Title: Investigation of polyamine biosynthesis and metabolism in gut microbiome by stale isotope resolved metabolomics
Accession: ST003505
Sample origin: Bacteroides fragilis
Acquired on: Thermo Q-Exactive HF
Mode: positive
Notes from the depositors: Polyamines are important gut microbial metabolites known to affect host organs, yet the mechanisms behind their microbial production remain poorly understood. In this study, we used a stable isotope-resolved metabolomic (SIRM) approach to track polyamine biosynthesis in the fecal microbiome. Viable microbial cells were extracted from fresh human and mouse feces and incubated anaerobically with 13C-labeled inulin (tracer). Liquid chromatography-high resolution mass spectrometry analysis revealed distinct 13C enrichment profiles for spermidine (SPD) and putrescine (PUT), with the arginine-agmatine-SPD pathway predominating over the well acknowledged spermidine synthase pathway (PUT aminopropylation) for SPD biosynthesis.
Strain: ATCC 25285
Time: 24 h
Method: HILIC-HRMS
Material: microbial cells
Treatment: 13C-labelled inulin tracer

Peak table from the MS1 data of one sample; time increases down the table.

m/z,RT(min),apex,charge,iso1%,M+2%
483.981,2.47,2.7e5,-,-,-
324.217,2.48,1.5e6,-,-,-
157.061,2.48,7.3e5,-,-,-
230.103,2.48,6.6e5,-,-,-
260.197,2.48,3.9e5,-,-,-
376.326,2.48,2.9e5,-,-,-
370.434,2.48,2.7e5,-,-,-
168.065,2.48,2.6e5,-,-,-
103.055,2.49,5.7e5,-,-,-
218.085,2.49,3.5e5,-,-,-
447.358,2.51,8.7e5,1,30,-
404.373,2.51,7.1e5,-,-,-
427.265,2.51,4.5e5,-,-,-
483.646,2.51,3.3e5,-,-,-
131.162,2.51,2.8e5,-,-,-
104.071,2.52,2.8e6,-,-,-
60.056,2.52,2.1e6,-,-,-
214.091,2.52,4.7e5,-,-,-
222.112,2.52,4.1e5,-,-,-
370.033,2.52,3.5e5,-,-,-
167.082,2.52,2.4e5,-,-,-
224.128,2.53,8.8e5,-,-,-
503.420,2.53,7.7e5,-,-,-
131.049,2.53,2.3e5,-,-,-
375.321,2.54,1.5e6,-,-,-
759.222,2.54,5.4e5,-,-,-
194.117,2.54,4.6e5,-,-,-
403.397,2.54,4.0e5,-,-,-
462.540,2.54,3.3e5,-,-,-
524.394,2.54,2.6e5,-,-,-
268.104,2.55,1.0e6,-,-,-
304.875,2.55,3.3e5,-,-,-
336.887,2.55,2.5e5,-,-,-
103.131,2.56,1.3e6,-,-,-
170.092,2.56,3.7e5,-,-,-
132.107,2.56,3.3e5,-,-,-
391.996,2.56,2.6e5,-,-,-
362.986,2.57,5.6e5,2,44,-
292.192,2.57,3.6e5,-,-,-
132.096,2.57,3.2e5,-,-,-
